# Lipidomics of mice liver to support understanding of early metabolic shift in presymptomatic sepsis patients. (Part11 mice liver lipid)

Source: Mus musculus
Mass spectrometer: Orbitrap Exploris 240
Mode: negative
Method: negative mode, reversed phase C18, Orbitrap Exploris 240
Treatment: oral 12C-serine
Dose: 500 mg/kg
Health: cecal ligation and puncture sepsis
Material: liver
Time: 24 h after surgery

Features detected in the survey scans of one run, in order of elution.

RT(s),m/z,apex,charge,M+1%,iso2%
706,836.541,2.1e5,1,50,14
706,898.513,1.2e5,1,49,20
706,904.529,7.5e4,1,46,20
707,826.356,8.7e4,-,-,-
709,205.840,3.4e5,-,-,-
709,207.837,3.3e5,-,-,-
709,209.834,1.2e5,-,-,-
709,228.846,8.2e4,-,-,-
709,242.898,8.1e4,-,-,-
710,828.354,7.8e4,1,53,41
713,883.625,9.5e4,1,33,-
713,352.854,6.5e4,-,-,-
714,856.606,8.1e4,1,55,-
714,818.531,7.7e4,-,-,-
717,882.622,1.9e5,-,-,-
718,965.617,7.8e4,-,-,-
719,898.634,1.2e5,1,31,-
720,776.559,1.1e5,-,-,-
720,1027.588,8.7e4,1,43,-
720,906.622,8.5e4,1,53,25
720,756.555,6.8e4,1,42,-
720,933.585,8.0e4,-,-,-
720,819.614,6.7e4,1,69,48
721,897.631,2.0e5,-,-,-
721,871.615,1.5e5,1,44,-
721,959.601,1.1e5,-,-,-
727,806.592,1.6e5,1,48,14
742,321.904,1.0e5,-,-,-
744,248.900,1.5e5,-,-,-
745,502.859,1.3e5,-,-,-
746,728.322,1.7e5,1,33,33
746,726.325,1.5e5,1,39,-
746,249.978,3.8e5,-,-,-
746,352.853,2.9e5,-,-,-
746,200.859,2.2e5,-,-,-
746,239.949,2.1e5,-,-,-
746,212.911,1.5e5,-,-,-
746,727.458,1.0e5,1,54,-
746,205.988,9.0e4,-,-,-
746,263.889,8.8e4,-,-,-
